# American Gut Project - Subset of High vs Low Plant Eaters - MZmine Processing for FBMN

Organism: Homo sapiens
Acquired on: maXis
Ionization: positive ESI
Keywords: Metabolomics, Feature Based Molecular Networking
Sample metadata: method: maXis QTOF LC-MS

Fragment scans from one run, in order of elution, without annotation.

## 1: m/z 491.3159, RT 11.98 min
98.985 6
113.031 5
131.046 6
162.022 5
177.032 100
179.025 5
313.271 8
386.377 5
397.379 4
471.357 5
471.403 45
472.402 27
488.353 5
488.428 21
488.483 4
489.431 18
489.512 10
491.309 6

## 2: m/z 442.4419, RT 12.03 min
95.083 7
111.114 7
124.999 6
133.099 7
135.117 7
155.009 5
174.186 6
184.134 5
184.898 8
233.212 6
268.270 5
276.735 7
355.310 6
372.255 8
379.176 6
431.304 5
440.343 11
442.443 100

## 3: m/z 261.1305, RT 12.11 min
179.138 8
197.088 7
198.189 12
233.043 8
241.233 7
244.094 6
249.915 17
254.883 8
259.057 3
261.134 100

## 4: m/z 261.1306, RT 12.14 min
97.873 15
105.036 4
218.869 8
218.924 5
232.103 7
236.878 8
237.879 7
238.241 8
246.127 7
249.917 9
256.843 7
259.122 11
259.246 6
261.131 100

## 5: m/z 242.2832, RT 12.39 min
85.100 14
99.123 10
145.099 6
172.174 8
210.902 6
226.183 6
242.284 100

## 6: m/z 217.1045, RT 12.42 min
134.982 12
143.111 5
146.959 7
174.896 11
194.953 11
198.150 11
205.926 12
217.103 100

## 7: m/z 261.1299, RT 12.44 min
113.962 3
116.979 5
147.114 6
150.993 12
155.970 7
158.030 7
209.880 5
218.865 4
226.901 9
229.146 8
231.900 5
254.888 5
258.866 4
261.132 100

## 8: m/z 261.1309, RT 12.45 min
83.048 8
118.094 10
119.084 8
174.907 9
191.077 10
208.882 11
209.886 10
219.099 8
241.884 10
249.917 7
261.130 100

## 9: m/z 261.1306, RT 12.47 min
139.968 8
208.883 25
209.887 10
226.891 11
227.890 7
229.142 8
240.898 14
241.276 7
249.907 8
261.130 100

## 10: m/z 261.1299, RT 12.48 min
155.974 5
188.860 3
208.892 10
217.114 7
231.889 5
232.895 8
236.887 7
245.951 5
261.129 100

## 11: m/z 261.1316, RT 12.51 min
164.053 11
185.116 8
187.928 6
200.915 8
210.900 8
230.877 7
232.897 9
233.914 6
234.958 4
242.242 8
259.147 11
261.131 100

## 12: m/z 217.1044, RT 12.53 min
117.098 4
118.999 8
137.097 5
154.992 8
160.908 15
167.951 7
205.010 12
217.104 100

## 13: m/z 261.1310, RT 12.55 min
178.985 6
189.944 6
206.067 3
208.875 5
210.879 5
241.877 4
242.883 4
254.888 4
259.108 4
261.129 100

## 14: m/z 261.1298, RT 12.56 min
152.928 5
159.973 5
172.989 5
173.872 6
200.805 4
207.878 4
208.885 8
210.884 8
214.042 5
237.894 7
237.942 7
241.881 7
254.901 4
261.132 100

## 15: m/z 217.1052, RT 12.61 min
92.902 11
107.052 6
133.930 12
139.987 11
151.938 29
153.933 10
174.950 19
175.978 12
194.961 4
217.103 100

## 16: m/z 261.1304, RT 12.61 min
131.971 7
139.987 8
141.090 6
143.048 9
157.872 5
170.048 9
174.010 10
196.982 8
197.984 7
204.952 10
226.888 12
228.898 6
233.996 7
237.878 5
244.176 4
249.916 5
259.124 6
261.132 100

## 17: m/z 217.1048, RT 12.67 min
92.901 9
94.900 8
98.973 12
124.121 16
134.979 4
147.988 8
151.940 34
153.932 5
155.985 7
169.921 8
169.955 12
171.947 11
174.954 7
178.981 12
217.103 100

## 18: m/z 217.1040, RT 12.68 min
85.101 6
92.904 10
92.947 5
116.969 10
122.837 8
135.931 10
154.998 12
174.956 6
176.985 7
194.982 8
198.943 12
207.021 7
217.104 100

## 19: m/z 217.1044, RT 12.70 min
85.099 6
90.950 9
133.929 9
135.924 6
151.940 13
153.940 12
166.008 7
170.007 9
171.941 3
188.115 4
191.975 4
201.077 7
217.104 100

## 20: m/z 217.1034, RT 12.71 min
88.950 9
90.962 7
94.898 10
97.988 11
131.973 8
142.999 11
146.977 14
147.034 4
148.986 4
149.912 7
151.939 24
153.934 10
161.933 10
169.951 24
170.873 10
207.013 10
217.106 100

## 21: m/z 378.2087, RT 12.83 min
164.999 26
165.034 21
166.930 19
167.016 22
177.037 17
238.103 19
241.052 18
241.857 17
247.077 19
331.211 18
331.356 18
331.913 19
335.165 26
337.170 27
339.188 18
353.191 32
355.192 100
357.190 18

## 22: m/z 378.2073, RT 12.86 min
138.989 17
178.007 19
185.009 17
191.014 15
193.056 14
259.045 16
269.071 14
284.116 20
322.108 16
333.832 19
334.158 18
335.166 50
337.181 36
348.802 15
349.226 14
353.196 36
355.192 100
356.198 38

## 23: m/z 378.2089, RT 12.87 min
130.059 9
151.022 9
160.990 16
202.996 10
227.205 14
230.931 9
256.093 11
279.095 10
310.177 14
331.825 14
335.164 18
337.187 11
350.847 10
351.176 18
355.193 100
356.189 19
362.814 10
372.929 12

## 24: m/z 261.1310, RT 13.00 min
91.054 8
106.941 10
120.035 12
153.971 16
195.959 8
208.882 13
237.064 11
237.942 18
238.932 9
243.922 12
254.962 9
256.874 10
259.202 5
261.132 100
